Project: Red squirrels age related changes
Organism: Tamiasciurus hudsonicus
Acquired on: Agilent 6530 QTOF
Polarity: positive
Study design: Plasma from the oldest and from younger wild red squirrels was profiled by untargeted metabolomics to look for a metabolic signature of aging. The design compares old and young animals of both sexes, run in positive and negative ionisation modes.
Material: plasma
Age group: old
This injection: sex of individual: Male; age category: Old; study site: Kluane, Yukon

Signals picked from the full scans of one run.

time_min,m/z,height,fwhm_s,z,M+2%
22.50,674.418,3.2e3,3,-,-
22.50,313.171,3.2e3,2,-,-
22.50,154.599,3.2e3,3,-,-
22.50,483.318,2.8e3,5,-,-
22.51,309.208,7.5e3,3,-,-
22.51,104.107,5.9e3,11,-,-
22.51,521.342,4.9e3,11,-,-
22.51,305.662,4.7e3,3,2,-
22.51,585.377,4.4e3,3,-,-
22.51,575.396,3.5e3,8,-,-
22.51,457.324,2.8e3,4,-,-
22.52,425.287,1.2e4,3,1,-
22.52,438.299,1.1e4,3,-,-
22.52,401.268,6.1e3,4,1,-
22.52,536.358,5.9e3,2,-,-
22.52,457.792,4.4e3,3,-,-
22.52,388.760,3.6e3,3,-,-
22.52,789.999,3.3e3,3,2,-
22.52,451.792,1.2e4,3,2,-
22.52,197.120,1.2e4,3,2,-
22.52,372.311,1.0e4,3,-,-
22.52,283.642,1.0e4,3,2,-
22.52,263.237,1.0e4,3,-,-
22.52,538.317,8.4e3,3,-,-
22.52,590.300,4.9e3,2,-,-
22.52,284.641,4.9e3,3,-,-
22.52,600.329,4.2e3,4,-,-
22.52,605.280,4.1e3,2,-,-
22.52,282.642,4.0e3,3,-,-
22.52,540.321,3.8e3,4,-,-
22.52,305.153,3.7e3,3,-,-
22.52,460.780,3.5e3,3,-,-
22.52,793.001,3.5e3,2,2,-
22.52,373.309,3.1e3,3,-,-
22.52,783.999,2.8e3,2,-,-
22.53,365.266,1.8e4,3,1,-
22.53,468.309,1.8e4,3,1,9
22.53,304.155,8.4e3,4,2,-
22.53,411.208,4.6e3,3,-,-
22.53,339.288,3.6e3,3,-,-
22.53,399.314,3.6e3,6,-,-
22.54,256.264,1.1e4,3,1,-
22.54,490.294,5.4e3,3,-,-
22.54,417.300,4.9e3,5,1,-
22.54,116.986,4.2e3,13,-,-
22.55,393.299,7.0e3,5,1,-
22.56,415.283,1.5e4,4,1,-
22.56,260.658,6.1e3,3,-,-
22.56,567.342,5.4e3,2,-,-
22.56,690.429,3.8e3,4,1,-
22.56,303.649,3.6e3,3,-,-
22.56,551.372,3.3e3,2,-,-
22.57,302.650,8.3e3,3,2,-
22.57,440.310,7.8e3,3,-,-
22.57,349.270,5.4e3,4,-,-
22.57,333.240,5.3e3,4,-,-
22.57,628.318,4.3e3,5,-,-
22.57,487.354,3.8e3,3,1,-
22.57,461.320,3.0e3,4,-,-
22.57,554.342,3.0e3,4,-,-
22.57,295.224,3.0e3,5,-,-
22.57,688.417,2.9e3,6,1,-
22.57,305.245,9.8e3,5,1,-
22.57,721.573,8.8e3,5,1,-
22.57,159.093,7.6e3,3,-,-
22.57,473.327,7.2e3,5,1,-
22.57,432.772,6.4e3,3,-,-
22.57,701.546,6.0e3,6,-,-
22.57,463.334,4.0e3,7,-,-
22.57,253.216,3.7e3,3,-,-
22.57,283.262,3.6e3,8,-,-
22.57,353.268,3.0e3,2,-,-
22.57,419.766,2.9e3,3,-,-
22.57,597.356,2.9e3,8,-,-
22.58,261.221,1.0e4,3,-,-
22.58,333.153,7.0e3,3,-,-
22.58,301.211,4.8e3,3,-,-
22.58,476.341,3.5e3,5,-,-
22.58,328.152,2.9e3,3,-,-
22.59,846.553,4.0e3,2,-,-
22.59,858.523,3.2e3,4,1,-
22.59,840.543,3.1e3,6,-,-
22.60,297.278,1.2e4,4,1,-
22.60,464.317,9.4e3,4,-,-
22.60,604.315,6.6e3,6,1,-
22.60,555.346,4.5e3,4,2,-
22.60,564.333,3.2e3,4,-,-
22.60,962.642,2.9e3,3,1,-
22.60,693.448,2.9e3,5,-,-
22.61,552.331,1.5e4,3,-,-
22.61,290.649,1.3e4,4,-,-
22.61,808.032,1.1e4,2,2,-
22.61,805.024,1.1e4,2,2,-
22.61,429.337,9.4e3,3,1,-
22.61,553.331,8.9e3,3,-,-
22.61,451.322,6.6e3,5,-,-
22.61,608.330,6.6e3,6,-,-
22.61,240.099,5.6e3,4,-,-
22.61,291.648,5.5e3,3,-,-
22.61,626.301,3.9e3,3,-,-
22.61,563.340,3.9e3,5,-,-
22.61,814.013,3.8e3,2,-,-
22.61,551.831,3.3e3,3,-,-
22.62,614.341,5.7e3,4,-,-
22.62,620.302,3.5e3,3,-,-
22.62,310.164,3.0e3,3,-,-
22.62,616.284,3.0e3,5,1,73
22.62,544.842,2.8e3,2,-,-
22.62,558.354,1.7e4,4,1,-
22.62,504.311,1.3e4,3,-,-
22.62,313.274,9.7e3,4,1,-
22.62,399.309,7.7e3,2,-,-
22.62,408.776,7.7e3,3,2,-
22.62,650.438,7.3e3,4,1,-
22.62,998.704,5.1e3,3,-,-
22.62,260.641,3.7e3,3,-,-
22.62,834.526,3.4e3,4,-,-
22.62,287.662,2.9e3,4,-,-
22.63,415.321,1.5e4,3,1,-
22.63,443.334,1.1e4,2,-,-
22.63,487.360,9.7e3,2,-,-
22.63,704.445,7.3e3,5,1,39
22.63,678.440,6.8e3,4,1,-
22.63,535.351,5.8e3,5,2,-
22.63,494.348,4.2e3,5,-,-
22.63,672.421,3.6e3,3,-,-
22.63,452.320,3.1e3,4,-,-
22.63,182.975,2.9e3,6,-,-
22.64,273.666,1.8e4,3,-,-
22.64,352.180,1.3e4,3,-,-
22.64,475.337,1.1e4,4,-,-
22.64,293.180,9.6e3,4,-,-
22.64,619.436,6.9e3,4,-,-
22.64,700.424,6.9e3,3,1,-
22.64,354.176,5.8e3,3,-,-
22.64,369.352,5.0e3,4,-,-
22.64,142.990,4.6e3,14,-,-
22.64,174.958,3.8e3,13,-,-
22.64,283.656,3.6e3,6,-,-
22.64,455.316,3.5e3,3,-,-
22.64,555.337,3.0e3,5,-,-
22.64,686.417,3.0e3,5,-,-
22.65,99.969,1.3e4,14,-,-
22.65,703.563,1.1e4,3,1,-
22.65,141.960,9.0e3,14,-,-
22.65,701.546,8.8e3,3,-,-
22.65,931.702,5.9e3,3,-,-
22.65,909.715,4.9e3,3,-,-
22.65,274.211,4.7e3,3,-,-
22.65,453.329,4.1e3,5,-,-
22.65,685.419,3.9e3,3,-,-
22.65,167.012,3.8e3,13,-,-
22.65,255.230,3.8e3,4,-,-
22.65,751.513,3.4e3,5,-,-
22.65,673.575,3.2e3,3,-,-
22.65,173.961,3.2e3,12,-,-
22.65,576.403,3.2e3,5,-,-
22.65,127.958,3.0e3,5,-,-
22.66,145.954,1.5e4,14,-,-
22.66,140.995,1.1e4,14,-,-
22.66,168.982,1.1e4,11,1,-
22.66,309.239,9.8e3,4,-,-
22.66,466.322,7.5e3,3,1,-
22.66,718.433,5.6e3,3,1,-
22.66,663.458,5.4e3,4,-,-
22.66,101.965,5.3e3,13,-,-
22.66,664.435,4.8e3,5,1,-
22.66,638.404,4.7e3,3,1,-
22.66,676.428,4.6e3,2,-,-
22.66,403.283,4.6e3,2,-,-
22.66,540.498,4.4e3,2,-,-
22.66,636.592,3.9e3,3,-,-
22.66,287.235,3.9e3,3,-,-
22.66,730.445,3.3e3,5,-,-
22.66,732.451,3.1e3,9,-,-
22.66,560.365,3.1e3,3,-,-
22.66,299.256,3.0e3,3,-,-
22.67,436.341,1.3e4,3,-,-
22.67,303.232,1.1e4,4,-,-
22.67,490.815,9.6e3,2,-,-
22.67,379.282,8.8e3,3,-,-
22.67,195.138,5.3e3,2,-,-
22.67,574.385,4.1e3,3,-,-
22.67,980.628,3.2e3,2,-,-
22.67,596.372,3.2e3,3,-,-
22.67,257.227,3.0e3,2,-,-
22.67,550.383,8.9e3,2,-,-
22.67,289.649,7.3e3,6,-,-
22.68,814.512,1.4e4,5,2,-
22.68,813.514,4.3e3,5,-,-
22.68,550.829,3.8e3,5,-,-
22.70,506.359,5.5e3,5,-,-
22.71,810.512,3.2e3,4,2,-
22.72,553.329,1.8e4,5,2,-
22.72,814.010,1.4e4,5,-,-
22.72,551.831,5.0e3,5,-,-
22.72,813.010,5.0e3,4,-,-
22.72,816.011,4.6e3,4,-,-
22.72,311.162,1.6e4,6,2,-
22.72,808.032,1.4e4,5,2,-
22.72,291.647,9.6e3,5,2,-
22.72,312.161,8.2e3,6,2,-
22.72,522.823,6.6e3,3,-,-
22.72,783.998,5.7e3,4,2,-
22.72,622.408,5.2e3,4,-,-
22.72,548.829,4.8e3,4,-,-
22.72,554.833,4.3e3,5,-,-
22.72,544.847,3.8e3,6,-,-
22.72,531.811,3.7e3,3,-,-
22.73,619.296,1.2e4,4,1,-
22.73,329.248,8.2e3,3,-,-
22.73,445.783,4.9e3,2,2,-
22.73,651.320,2.9e3,5,-,-
22.74,459.810,1.6e4,3,2,-
22.74,433.783,9.4e3,3,-,-
22.74,361.170,8.4e3,2,-,-
22.74,343.195,6.7e3,2,-,-
22.74,468.794,3.5e3,2,-,-
22.75,339.288,1.7e4,3,1,-
22.75,374.327,1.2e4,3,-,-
22.75,441.298,1.1e4,3,1,-
22.75,614.347,1.0e4,3,-,-
22.75,676.447,7.5e3,3,1,-
22.75,860.538,4.2e3,5,1,65
22.75,598.305,4.0e3,3,-,-
22.75,872.573,3.7e3,4,-,-
22.75,664.625,3.1e3,5,-,-
22.76,385.274,1.3e4,2,-,-
22.76,522.357,1.2e4,15,-,-
22.76,335.255,1.2e4,5,1,-
22.76,675.488,1.0e4,2,-,-
22.76,732.452,1.0e4,3,1,-
22.76,556.364,9.7e3,3,-,-
22.76,629.442,9.7e3,3,-,-
22.76,520.342,9.4e3,16,-,-
22.76,545.350,9.4e3,3,-,-
22.76,604.314,9.4e3,3,1,49
22.76,693.460,9.1e3,3,-,-
22.76,848.572,8.9e3,3,1,-
22.76,443.314,7.2e3,6,1,-
22.76,842.554,7.1e3,4,1,45
22.76,718.451,6.9e3,3,-,-
22.76,104.107,5.3e3,5,-,-
22.76,556.853,4.9e3,3,-,-
22.76,695.459,4.9e3,3,-,-
22.76,740.449,4.8e3,3,-,-
22.76,395.266,4.7e3,3,-,-
22.76,746.467,4.4e3,4,1,-
22.76,828.532,4.4e3,4,1,-
22.76,681.495,4.3e3,2,-,-
22.76,690.441,4.2e3,5,-,-
22.76,730.449,4.0e3,4,1,-
22.76,570.356,3.9e3,5,-,-
22.76,727.436,3.7e3,3,1,-
22.76,566.332,3.6e3,3,-,-
22.76,691.457,3.4e3,3,-,-
22.76,463.338,3.4e3,7,-,-
22.76,712.434,3.2e3,3,-,-
22.76,313.274,3.0e3,3,-,-
22.76,818.529,3.0e3,3,-,-
22.76,568.348,2.9e3,2,-,-
22.77,542.325,1.6e4,4,-,-
22.77,362.191,1.3e4,4,-,-
22.77,455.318,1.2e4,2,-,-
22.77,658.408,9.8e3,3,-,-
22.77,376.171,9.4e3,4,1,-
22.77,309.240,8.8e3,3,-,-
22.77,670.411,8.7e3,4,1,48
22.77,519.336,8.6e3,4,-,-
22.77,263.237,7.9e3,3,-,-
22.77,702.436,5.3e3,5,-,-
22.77,698.437,4.6e3,3,-,-
22.77,569.360,4.5e3,3,-,-
22.77,610.405,4.5e3,2,-,-
22.77,874.579,4.3e3,3,-,-
22.77,630.435,4.2e3,2,-,-
22.77,605.440,4.1e3,4,-,-
22.77,640.370,4.1e3,2,-,-
22.77,659.420,4.0e3,3,1,-
22.77,475.335,3.8e3,12,-,-
22.77,772.473,3.5e3,7,-,-
22.77,650.439,3.5e3,4,-,-
22.77,636.424,3.4e3,5,1,-
22.77,688.436,3.4e3,4,-,-
22.77,716.451,3.4e3,5,-,-
22.77,510.357,3.3e3,7,-,-
22.77,334.174,3.3e3,4,-,-
22.77,858.557,3.3e3,6,1,-
22.77,857.561,3.2e3,5,-,-
22.77,852.536,3.2e3,7,-,-
22.77,850.548,3.0e3,2,-,-
22.77,647.438,2.9e3,5,-,-
22.77,714.436,2.9e3,5,-,-
22.77,886.546,2.9e3,6,1,90
22.77,760.473,2.8e3,5,-,-
22.77,335.167,1.5e4,4,1,-
22.77,434.790,8.3e3,3,-,-
22.77,622.394,8.1e3,3,-,-
22.77,467.208,7.5e3,5,1,-
22.77,330.166,6.7e3,4,-,-
22.77,341.167,6.0e3,6,-,-
22.77,294.671,5.8e3,3,-,-
22.77,363.192,5.8e3,4,-,-
22.77,704.442,5.5e3,3,1,-
22.77,391.284,5.2e3,4,-,-
22.77,770.459,4.6e3,4,1,-
22.77,648.426,3.9e3,5,-,-
22.77,854.550,3.8e3,4,1,-
22.77,756.468,3.8e3,5,1,-
22.77,611.413,3.6e3,4,-,-
22.77,700.439,3.4e3,3,-,-
22.77,627.429,3.3e3,3,-,-
22.78,467.315,1.2e4,4,-,-
22.78,160.100,8.4e3,5,-,-
22.78,631.452,8.1e3,10,1,-
22.78,180.614,5.3e3,5,-,-
22.78,360.221,4.9e3,4,-,-
22.78,326.221,4.1e3,5,-,-
22.78,621.418,3.9e3,3,-,-
22.78,321.232,3.9e3,4,-,-
22.78,389.275,3.1e3,2,-,-
22.79,477.356,1.4e4,3,1,-
22.79,429.301,3.1e3,6,-,-
22.79,639.405,3.1e3,5,-,-
22.79,479.344,3.1e3,6,-,-
22.80,365.266,1.2e4,4,-,-
22.80,323.256,6.5e3,4,-,-
22.80,445.330,3.5e3,4,-,-
22.81,413.323,1.3e4,2,-,-
22.81,701.547,1.3e4,12,1,-
22.81,366.193,1.2e4,3,1,37
22.81,677.478,8.9e3,3,-,-
22.81,307.197,7.5e3,2,-,-
22.81,366.265,5.0e3,3,-,-
22.81,765.533,4.8e3,3,-,-
22.81,288.232,3.6e3,3,-,-
22.81,722.523,3.1e3,4,-,-
22.82,273.257,1.5e4,3,1,-
22.82,501.376,1.4e4,3,-,-
22.82,545.400,1.4e4,3,-,-
22.82,589.431,1.2e4,3,1,-
22.82,633.458,1.2e4,4,1,-
22.82,664.446,5.9e3,4,1,-
22.82,282.161,3.0e3,3,-,-
22.82,674.580,2.9e3,4,-,-
22.82,141.959,1.1e4,6,-,-
22.82,530.359,1.1e4,3,1,-
22.82,718.467,5.2e3,7,-,-
22.82,674.427,2.9e3,10,-,-
22.83,488.313,1.5e4,3,-,-
22.83,393.298,9.4e3,4,1,-
22.83,447.346,5.6e3,5,-,-
22.83,252.642,5.4e3,3,-,-
22.83,485.308,5.3e3,5,-,-
22.83,182.970,5.1e3,5,-,-
22.83,503.271,4.0e3,2,-,-
22.83,188.979,2.9e3,4,-,-
22.84,223.169,7.7e3,3,-,-
22.84,464.372,4.6e3,4,-,-
22.84,930.703,3.3e3,2,-,-
22.84,519.346,2.8e3,4,-,-
22.85,99.969,1.6e4,6,-,-
22.85,140.995,1.5e4,6,-,-
22.85,288.671,1.0e4,3,-,-
22.85,101.965,6.2e3,6,-,-
22.85,405.302,5.8e3,4,-,-
22.85,142.990,5.7e3,7,-,-
22.85,144.971,2.8e3,4,-,-
22.87,385.239,6.7e3,7,-,-
22.87,406.320,2.9e3,3,-,-
22.87,339.196,7.1e3,2,-,-
22.87,868.540,3.9e3,5,-,-
22.87,455.329,3.7e3,8,-,-
22.87,772.647,2.8e3,9,-,-
22.88,379.276,1.4e4,4,1,-
22.88,393.220,1.2e4,4,1,-
22.88,700.453,1.2e4,3,-,-
22.88,542.324,1.2e4,3,-,-
22.88,301.212,1.1e4,4,1,-
22.88,678.471,1.0e4,4,1,-
22.88,467.208,9.9e3,4,1,-
22.88,341.203,9.4e3,3,1,-
22.88,307.264,7.9e3,5,1,-
22.88,399.221,7.6e3,4,-,-
22.88,519.336,6.9e3,3,-,-
22.88,844.565,5.8e3,4,-,-
22.88,894.698,5.2e3,9,1,-
22.88,495.346,4.7e3,4,-,-
22.88,826.532,4.7e3,3,1,-
22.88,543.338,4.5e3,3,-,-
22.88,598.387,4.2e3,4,-,-
22.88,780.537,4.0e3,3,-,-
22.88,274.673,3.9e3,4,-,-
22.88,912.556,3.8e3,10,-,-
22.88,850.532,3.8e3,5,-,-
22.88,853.715,3.7e3,3,-,-
22.88,921.734,3.7e3,8,-,-
22.88,893.678,3.6e3,4,-,-
22.88,896.549,3.6e3,10,-,-
22.88,730.466,3.4e3,2,-,-
